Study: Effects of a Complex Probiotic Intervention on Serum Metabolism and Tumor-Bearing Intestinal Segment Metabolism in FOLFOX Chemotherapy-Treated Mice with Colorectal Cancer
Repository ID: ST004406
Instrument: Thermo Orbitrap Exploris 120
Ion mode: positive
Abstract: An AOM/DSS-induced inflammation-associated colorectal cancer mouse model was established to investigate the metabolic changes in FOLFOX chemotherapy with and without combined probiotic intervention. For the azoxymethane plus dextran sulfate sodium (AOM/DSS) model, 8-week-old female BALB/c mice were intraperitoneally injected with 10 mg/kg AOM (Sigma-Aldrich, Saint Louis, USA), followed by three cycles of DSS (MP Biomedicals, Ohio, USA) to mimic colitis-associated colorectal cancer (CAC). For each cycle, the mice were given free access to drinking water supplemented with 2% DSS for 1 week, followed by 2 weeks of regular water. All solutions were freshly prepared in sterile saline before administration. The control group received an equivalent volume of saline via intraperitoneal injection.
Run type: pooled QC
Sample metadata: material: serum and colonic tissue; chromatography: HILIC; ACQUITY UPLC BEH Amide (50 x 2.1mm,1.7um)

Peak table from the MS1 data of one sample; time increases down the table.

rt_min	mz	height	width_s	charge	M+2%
3.75	705.245	2.5e6	3	1	-
3.75	404.131	2.1e6	3	1	-
3.75	125.000	1.7e6	3	-	-
3.75	384.065	1.6e6	3	-	-
3.75	521.181	1.5e6	3	-	-
3.75	386.120	1.3e6	3	1	-
3.75	579.683	1.1e6	3	-	-
3.75	501.197	1.0e6	3	-	-
3.75	261.605	8.4e5	3	-	-
3.75	283.110	7.7e5	3	-	-
3.75	619.196	6.1e5	3	-	-
3.75	559.177	6.1e5	3	-	-
3.75	240.099	5.7e5	3	-	-
3.75	403.135	5.7e5	3	-	-
3.75	124.997	4.9e5	3	-	-
3.75	385.124	4.7e5	3	-	-
3.75	383.070	4.2e5	3	-	-
3.75	71.072	3.9e5	3	-	-
3.75	86.097	3.7e5	5	-	-
3.75	98.985	3.6e5	3	-	-
3.75	86.095	3.4e5	4	-	-
3.75	98.982	3.1e5	3	-	-
3.75	266.096	2.8e5	3	-	-
3.75	735.161	2.8e5	3	-	-
3.75	90.034	2.7e5	3	-	-
3.75	198.974	2.4e5	3	-	-
3.75	638.149	1.7e5	3	-	-
3.75	570.458	1.7e5	6	-	-
3.75	71.073	1.6e5	3	-	-
3.75	202.180	1.5e5	4	-	-
3.75	758.569	1.3e5	8	-	-
3.76	483.187	2.3e6	3	-	-
3.76	622.172	1.9e6	4	1	-
3.76	521.142	1.4e6	3	-	-
3.76	539.154	8.3e5	3	-	-
3.76	426.112	6.4e5	3	-	-
3.76	420.100	5.7e5	3	-	-
3.76	344.073	4.4e5	3	-	-
3.76	440.061	4.1e5	3	-	-
3.76	368.109	3.7e5	3	-	-
3.76	360.124	3.4e5	5	-	-
3.76	673.219	3.1e5	3	-	-
3.76	225.100	2.4e5	4	-	-
3.76	227.081	1.7e5	4	-	-
3.76	616.227	1.6e5	4	-	-
3.76	342.114	1.3e5	3	-	-
3.76	205.086	1.1e5	37	-	-
3.76	199.001	9.9e4	6	-	-
3.76	614.484	8.6e4	11	-	-
3.78	266.076	1.2e6	4	-	-
3.78	189.123	1.1e6	3	-	-
3.78	432.222	9.4e5	5	-	-
3.78	473.142	8.3e5	3	-	-
3.78	188.992	7.4e5	5	-	-
3.78	400.196	6.5e5	5	-	-
3.78	586.168	5.3e5	3	1	-
3.78	590.146	3.9e5	4	-	-
3.78	434.128	2.6e5	4	-	-
3.78	217.155	2.1e5	3	-	-
3.78	189.087	1.4e5	2	-	-
3.78	813.685	1.3e5	7	-	-
3.78	318.078	1.3e5	4	-	-
3.79	191.040	8.7e5	7	-	-
3.79	286.151	7.7e5	3	-	-
3.79	225.207	5.0e5	71	-	-
3.79	282.050	4.8e5	5	-	-
3.79	416.117	4.5e5	5	-	-
3.79	184.980	2.4e5	2	-	-
3.79	359.092	2.2e5	4	-	-
3.79	188.176	1.8e5	40	-	-
3.79	98.975	1.1e5	32	-	-
3.79	203.114	9.6e4	4	-	-
3.79	188.035	9.4e4	8	-	-
3.79	188.103	9.1e4	3	-	-
3.79	110.108	7.3e4	9	-	-
3.79	658.510	6.1e4	5	-	-
3.80	302.160	2.1e6	3	-	-
3.80	106.050	6.2e5	14	-	-
3.80	334.186	6.0e5	2	-	-
3.80	133.061	5.0e5	12	-	-
3.80	175.108	3.9e5	3	-	-
3.80	151.048	2.3e5	8	-	-
3.80	190.119	2.2e5	17	-	-
3.80	430.162	2.0e5	18	1	-
3.80	388.160	1.5e5	3	-	-
3.80	149.080	1.4e5	9	-	-
3.80	402.098	9.3e4	16	-	-
3.80	85.048	9.3e4	9	-	-
3.80	130.045	8.6e4	4	-	-
3.80	85.076	8.2e4	19	-	-
3.80	92.037	6.8e4	50	-	-
3.80	188.082	6.6e4	11	-	-
3.80	132.054	6.6e4	4	-	-
3.80	213.023	6.0e4	7	-	-
3.80	163.116	5.9e4	14	-	-
3.81	169.058	2.2e6	8	1	-
3.81	216.063	1.0e6	3	-	-
3.81	185.032	5.5e5	9	-	-
3.81	359.125	4.6e5	19	-	-
3.81	238.045	3.7e5	3	-	-
